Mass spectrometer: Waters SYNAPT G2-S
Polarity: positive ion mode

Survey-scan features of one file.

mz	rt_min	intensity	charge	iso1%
294.135	1.53	1.3e3	-	-
344.146	1.53	7.6e2	-	-
352.187	1.53	6.9e2	-	-
151.087	1.55	5.5e3	-	-
152.107	1.55	4.7e3	-	-
364.139	1.55	4.0e3	-	-
369.173	1.55	3.0e3	-	-
295.165	1.55	2.9e3	-	-
292.165	1.55	2.7e3	-	-
234.078	1.55	1.8e3	-	-
169.050	1.55	1.5e3	-	-
173.129	1.55	1.4e3	-	-
316.154	1.55	1.2e3	-	-
252.087	1.55	8.9e2	-	-
350.170	1.55	7.1e2	-	-
154.098	1.57	5.0e3	-	-
263.139	1.57	4.0e3	-	-
369.081	1.57	3.8e3	-	-
174.092	1.57	2.9e3	-	-
151.123	1.57	2.8e3	-	-
149.072	1.57	2.7e3	-	-
176.107	1.57	2.6e3	-	-
179.082	1.57	2.4e3	-	-
193.050	1.57	2.0e3	-	-
218.047	1.57	1.5e3	-	-
222.113	1.57	1.4e3	-	-
168.066	1.57	1.3e3	-	-
321.146	1.57	1.1e3	-	-
166.050	1.57	1.1e3	-	-
245.150	1.59	6.0e3	-	-
195.113	1.59	5.6e3	-	-
224.128	1.59	4.8e3	-	-
137.061	1.59	3.9e3	-	-
226.119	1.59	3.9e3	-	-
174.058	1.59	3.7e3	-	-
349.141	1.59	3.2e3	-	-
367.149	1.59	2.8e3	-	-
333.147	1.59	2.5e3	-	-
155.107	1.59	2.3e3	-	-
351.157	1.59	2.0e3	-	-
173.082	1.59	1.7e3	-	-
269.112	1.59	1.5e3	-	-
326.207	1.59	1.3e3	-	-
181.050	1.59	1.2e3	-	-
286.140	1.60	5.9e3	-	-
241.071	1.60	4.5e3	-	-
208.061	1.60	3.9e3	-	-
251.103	1.60	3.7e3	-	-
240.135	1.60	3.5e3	-	-
250.144	1.60	3.2e3	-	-
306.145	1.60	3.0e3	-	-
186.112	1.60	2.8e3	-	-
164.107	1.60	2.6e3	-	-
171.113	1.60	2.5e3	-	-
268.129	1.60	2.3e3	-	-
266.140	1.60	2.1e3	-	-
206.083	1.60	2.1e3	-	-
195.065	1.60	1.9e3	-	-
239.103	1.60	1.1e3	-	-
250.073	1.60	1.1e3	-	-
341.172	1.60	1.1e3	-	-
193.134	1.60	1.0e3	-	-
246.077	1.60	1.0e3	-	-
132.102	1.62	8.5e3	-	-
261.144	1.62	5.5e3	-	-
179.070	1.62	5.2e3	-	-
197.092	1.62	5.1e3	-	-
118.066	1.62	5.1e3	-	-
198.124	1.62	5.0e3	-	-
310.177	1.62	4.0e3	-	-
170.062	1.62	3.5e3	-	-
164.038	1.62	3.2e3	-	-
223.144	1.62	2.4e3	-	-
290.068	1.62	2.3e3	-	-
231.170	1.62	2.0e3	-	-
267.098	1.62	2.0e3	-	-
339.157	1.62	1.3e3	-	-
183.101	1.62	9.9e2	-	-
292.121	1.62	9.1e2	-	-
236.092	1.65	6.9e3	-	-
207.065	1.65	6.8e3	-	-
167.118	1.65	5.9e3	-	-
313.139	1.65	5.1e3	-	-
163.039	1.65	3.5e3	-	-
198.076	1.65	3.3e3	-	-
226.070	1.65	3.3e3	-	-
219.114	1.65	3.0e3	-	-
123.045	1.65	2.7e3	-	-
277.119	1.65	2.4e3	-	-
203.082	1.65	1.5e3	-	-
187.110	1.65	1.3e3	-	-
204.087	1.65	1.2e3	-	-
156.103	1.67	6.5e3	-	-
287.160	1.67	5.2e3	-	-
253.155	1.67	5.1e3	-	-
357.211	1.67	5.0e3	-	-
457.111	1.67	4.7e3	-	-
155.071	1.67	4.5e3	-	-
247.108	1.67	4.2e3	-	-
239.139	1.67	4.2e3	-	-
178.087	1.67	3.7e3	-	-
241.155	1.67	2.9e3	-	-
282.146	1.67	2.3e3	-	-
263.103	1.67	1.8e3	-	-
148.113	1.67	1.3e3	-	-
314.160	1.67	9.9e2	-	-
245.130	1.67	8.7e2	-	-
141.018	1.67	8.3e2	-	-
338.135	1.68	5.9e3	-	-
152.071	1.68	4.9e3	-	-
110.060	1.68	3.0e3	-	-
310.212	1.68	2.3e3	-	-
328.103	1.68	2.3e3	-	-
155.118	1.68	1.9e3	-	-
191.118	1.68	1.9e3	-	-
395.183	1.68	1.1e3	-	-
282.152	1.68	7.2e2	-	-
271.060	1.70	7.0e3	-	-
245.160	1.70	6.3e3	-	-
244.155	1.70	5.5e3	-	-
183.113	1.70	3.7e3	-	-
623.125	1.70	3.4e3	-	-
310.147	1.70	2.7e3	-	-
114.067	1.70	2.3e3	-	-
283.112	1.70	2.3e3	-	-
316.176	1.72	8.4e3	-	-
159.029	1.72	6.9e3	-	-
401.238	1.72	5.0e3	-	-
401.181	1.72	2.4e3	-	-
220.063	1.72	2.1e3	-	-
109.065	1.72	8.1e2	-	-
223.097	1.73	6.7e3	-	-
241.107	1.73	5.4e3	-	-
133.086	1.73	4.8e3	-	-
181.086	1.73	4.3e3	-	-
208.061	1.73	3.6e3	-	-
317.120	1.73	2.3e3	-	-
167.071	1.73	2.3e3	-	-
273.076	1.75	5.8e3	-	-
234.113	1.75	4.6e3	-	-
164.036	1.75	2.9e3	-	-
449.107	1.75	1.8e3	-	-
223.108	1.75	1.8e3	-	-
223.060	1.75	1.5e3	-	-
254.150	1.75	1.5e3	-	-
193.123	1.75	1.3e3	-	-
205.122	1.75	1.1e3	-	-
107.050	1.77	4.9e3	-	-
146.061	1.77	4.1e3	-	-
131.086	1.77	3.5e3	-	-
202.107	1.77	3.1e3	-	-
149.060	1.77	3.0e3	-	-
249.123	1.77	2.4e3	-	-
189.053	1.77	2.2e3	-	-
192.066	1.77	1.7e3	-	-
250.110	1.77	1.4e3	-	-
212.129	1.77	1.0e3	-	-
141.091	1.77	9.8e2	-	-
103.055	1.77	8.8e2	-	-
161.060	1.77	7.9e2	-	-
209.081	1.77	7.8e2	-	-
137.060	1.79	8.3e3	-	-
153.055	1.79	7.3e3	-	-
283.166	1.79	5.7e3	-	-
130.050	1.79	5.0e3	-	-
156.102	1.79	4.3e3	-	-
211.144	1.79	3.8e3	-	-
445.265	1.79	3.8e3	-	-
311.168	1.79	2.8e3	-	-
462.291	1.79	2.7e3	-	-
128.107	1.79	2.3e3	-	-
265.154	1.79	1.9e3	-	-
467.246	1.79	1.4e3	-	-
255.086	1.79	1.3e3	-	-
200.128	1.79	1.1e3	-	-
207.102	1.79	1.1e3	-	-
131.050	1.79	8.5e2	-	-
251.139	1.80	7.7e3	-	-
180.102	1.80	6.5e3	-	-
178.086	1.80	4.9e3	-	-
221.128	1.80	4.0e3	-	-
283.129	1.80	3.9e3	-	-
164.107	1.80	2.8e3	-	-
205.097	1.80	2.6e3	-	-
237.160	1.80	2.3e3	-	-
351.105	1.80	1.8e3	-	-
174.022	1.80	1.8e3	-	-
211.096	1.80	1.3e3	-	-
327.156	1.80	8.8e2	-	-
233.119	1.80	7.1e2	-	-
251.092	1.82	5.9e3	-	-
427.135	1.82	5.0e3	-	-
406.207	1.82	4.6e3	-	-
192.103	1.82	4.2e3	-	-
178.050	1.82	3.4e3	-	-
121.065	1.82	2.7e3	-	-
167.107	1.82	2.6e3	-	-
145.102	1.82	2.6e3	-	-
163.112	1.82	2.2e3	-	-
150.056	1.82	2.2e3	-	-
153.091	1.82	2.1e3	-	-
152.107	1.82	2.1e3	-	-
106.066	1.82	1.2e3	-	-
173.097	1.82	1.0e3	-	-
195.102	1.84	6.7e3	-	-
271.060	1.84	5.9e3	-	-
285.085	1.84	5.2e3	-	-
158.060	1.84	4.8e3	-	-
243.066	1.84	4.7e3	-	-
372.126	1.84	3.2e3	-	-
174.113	1.84	3.0e3	-	-
204.085	1.84	2.5e3	-	-
158.080	1.84	2.2e3	-	-
207.066	1.84	2.2e3	-	-
204.103	1.84	2.1e3	-	-
327.141	1.84	2.0e3	-	-
317.153	1.84	1.6e3	-	-
119.086	1.84	1.5e3	-	-
117.072	1.84	9.3e2	-	-
133.065	1.84	6.9e2	-	-
227.139	1.85	8.2e3	-	-
387.162	1.85	3.2e3	-	-
565.155	1.85	2.5e3	-	-
163.076	1.85	2.3e3	-	-
242.139	1.85	1.9e3	-	-
168.102	1.85	1.7e3	-	-
135.081	1.85	1.3e3	-	-
311.107	1.85	7.3e2	-	-
249.113	1.85	6.9e2	-	-
174.092	1.87	7.7e3	-	-
166.087	1.87	6.2e3	-	-
276.127	1.87	6.0e3	-	-
160.076	1.87	5.3e3	-	-
231.113	1.87	4.3e3	-	-
266.139	1.87	4.0e3	-	-
250.144	1.87	2.2e3	-	-
232.134	1.87	2.2e3	-	-
211.132	1.87	1.2e3	-	-
175.112	1.87	9.1e2	-	-
115.054	1.87	7.1e2	-	-
180.066	1.89	7.9e3	-	-
145.029	1.89	6.1e3	-	-
132.102	1.89	5.6e3	-	-
123.044	1.89	5.1e3	-	-
207.138	1.89	4.9e3	-	-
201.124	1.89	3.9e3	-	-
261.091	1.89	3.9e3	-	-
247.129	1.89	3.5e3	-	-
181.097	1.89	2.6e3	-	-
168.081	1.89	2.4e3	-	-
147.117	1.89	1.7e3	-	-
219.138	1.89	1.6e3	-	-
270.134	1.89	1.6e3	-	-
217.123	1.89	6.5e2	-	-
109.102	1.92	5.9e3	-	-
345.159	1.92	3.6e3	-	-
143.073	1.92	2.8e3	-	-
331.131	1.92	2.1e3	-	-
151.076	1.92	1.9e3	-	-
343.138	1.92	1.5e3	-	-
181.050	1.92	1.0e3	-	-
248.127	1.92	9.8e2	-	-
272.094	1.92	8.6e2	-	-
161.107	1.93	5.4e3	-	-
163.123	1.93	4.0e3	-	-
162.092	1.93	3.8e3	-	-
176.107	1.93	3.7e3	-	-
122.060	1.93	3.2e3	-	-
148.076	1.93	3.1e3	-	-
176.072	1.93	3.1e3	-	-
247.110	1.93	2.1e3	-	-
132.081	1.93	1.9e3	-	-
215.105	1.93	1.5e3	-	-
256.118	1.93	1.1e3	-	-
253.144	1.93	8.8e2	-	-
131.086	1.95	4.3e3	-	-
550.343	1.95	3.8e3	-	-
454.233	1.95	2.9e3	-	-
408.187	1.95	2.8e3	-	-
173.133	1.95	1.8e3	-	-
229.105	1.95	1.2e3	-	-
212.129	1.95	7.1e2	-	-
247.075	1.97	5.3e3	-	-
172.061	1.97	3.6e3	-	-
240.122	1.97	2.6e3	-	-
253.119	1.97	2.1e3	-	-
287.055	1.97	2.0e3	-	-
125.096	1.97	1.8e3	-	-
177.102	1.97	1.5e3	-	-
144.102	1.97	6.0e2	-	-
302.150	1.99	7.6e3	-	-
179.107	1.99	4.6e3	-	-
136.076	1.99	3.0e3	-	-
122.028	1.99	1.9e3	-	-
224.092	1.99	1.3e3	-	-
155.107	1.99	8.2e2	-	-
426.181	1.99	6.7e2	-	-
109.102	2.00	6.7e3	-	-
303.155	2.00	5.0e3	-	-
244.101	2.00	4.2e3	-	-
151.112	2.00	4.1e3	-	-
123.117	2.00	3.2e3	-	-
296.160	2.00	2.6e3	-	-
342.192	2.00	2.2e3	-	-
105.070	2.00	1.9e3	-	-
159.092	2.00	1.4e3	-	-
275.092	2.00	1.2e3	-	-
233.118	2.00	8.7e2	-	-
153.055	2.02	2.4e3	-	-
195.077	2.02	1.8e3	-	-
280.120	2.02	1.4e3	-	-
205.123	2.02	1.3e3	-	-
427.194	2.02	1.2e3	-	-
266.139	2.02	5.8e2	-	-
283.115	2.04	2.9e3	-	-
196.097	2.04	2.6e3	-	-
236.091	2.04	2.3e3	-	-
206.082	2.04	1.9e3	-	-
262.107	2.04	1.6e3	-	-
360.192	2.04	1.5e3	-	-
311.146	2.04	1.2e3	-	-
399.165	2.04	6.2e2	-	-
118.066	2.05	5.0e3	-	-
237.123	2.05	4.0e3	-	-
144.045	2.05	3.5e3	-	-
353.084	2.05	2.8e3	-	-
192.102	2.05	2.8e3	-	-
263.090	2.05	2.2e3	-	-
316.124	2.05	2.0e3	-	-
189.103	2.05	2.0e3	-	-
137.096	2.05	1.6e3	-	-
252.121	2.05	1.6e3	-	-
242.139	2.07	4.1e3	-	-
267.121	2.07	2.3e3	-	-
264.121	2.07	2.1e3	-	-
241.106	2.07	1.4e3	-	-
311.161	2.07	1.0e3	-	-
245.128	2.07	8.5e2	-	-
250.108	2.07	6.4e2	-	-
194.081	2.09	6.7e3	-	-
428.138	2.09	5.1e3	-	-
280.165	2.09	4.6e3	-	-
123.044	2.09	3.0e3	-	-
193.086	2.09	2.0e3	-	-
887.200	2.09	1.9e3	-	-
239.090	2.09	1.6e3	-	-
266.102	2.09	1.1e3	-	-
260.093	2.09	8.7e2	-	-
117.070	2.09	6.1e2	-	-
243.113	2.11	8.1e3	1	18
182.118	2.11	7.5e3	-	-
253.155	2.11	7.3e3	-	-
149.096	2.11	7.2e3	-	-
274.108	2.11	6.7e3	-	-
265.155	2.11	6.6e3	-	-
154.123	2.11	5.3e3	-	-
191.107	2.11	5.2e3	-	-
249.110	2.11	4.1e3	-	-
167.107	2.11	3.7e3	-	-
329.154	2.11	3.7e3	-	-
120.081	2.11	3.4e3	-	-
131.086	2.11	2.9e3	-	-
107.086	2.11	2.0e3	-	-
121.102	2.11	1.9e3	-	-
288.126	2.11	1.8e3	-	-
135.117	2.11	1.3e3	-	-
148.112	2.11	1.3e3	-	-
190.086	2.11	1.2e3	-	-
194.118	2.11	9.8e2	-	-
246.115	2.11	6.1e2	-	-
197.117	2.12	3.8e3	-	-
150.092	2.12	3.5e3	-	-
163.112	2.12	3.1e3	-	-
223.144	2.12	3.1e3	-	-
209.154	2.12	2.6e3	-	-
222.111	2.12	2.2e3	-	-
162.092	2.12	1.8e3	-	-
237.113	2.12	1.6e3	-	-
343.136	2.12	1.3e3	-	-
145.050	2.12	1.3e3	-	-
122.061	2.12	9.1e2	-	-
127.039	2.12	6.8e2	-	-
211.144	2.14	5.2e3	-	-
225.160	2.14	4.2e3	-	-
168.102	2.14	2.5e3	-	-
425.179	2.14	2.2e3	-	-
161.097	2.14	1.1e3	-	-
189.091	2.14	8.0e2	-	-
213.113	2.14	7.6e2	-	-
325.175	2.14	5.5e2	-	-
202.098	2.16	5.9e3	-	-
279.170	2.16	3.0e3	-	-
144.081	2.16	2.8e3	-	-
139.075	2.16	1.6e3	-	-
309.131	2.16	1.1e3	-	-
441.152	2.16	4.8e2	-	-
1083.038	2.16	4.2e2	-	-
147.044	2.19	6.2e3	-	-
287.091	2.19	4.0e3	-	-
147.081	2.19	1.7e3	-	-
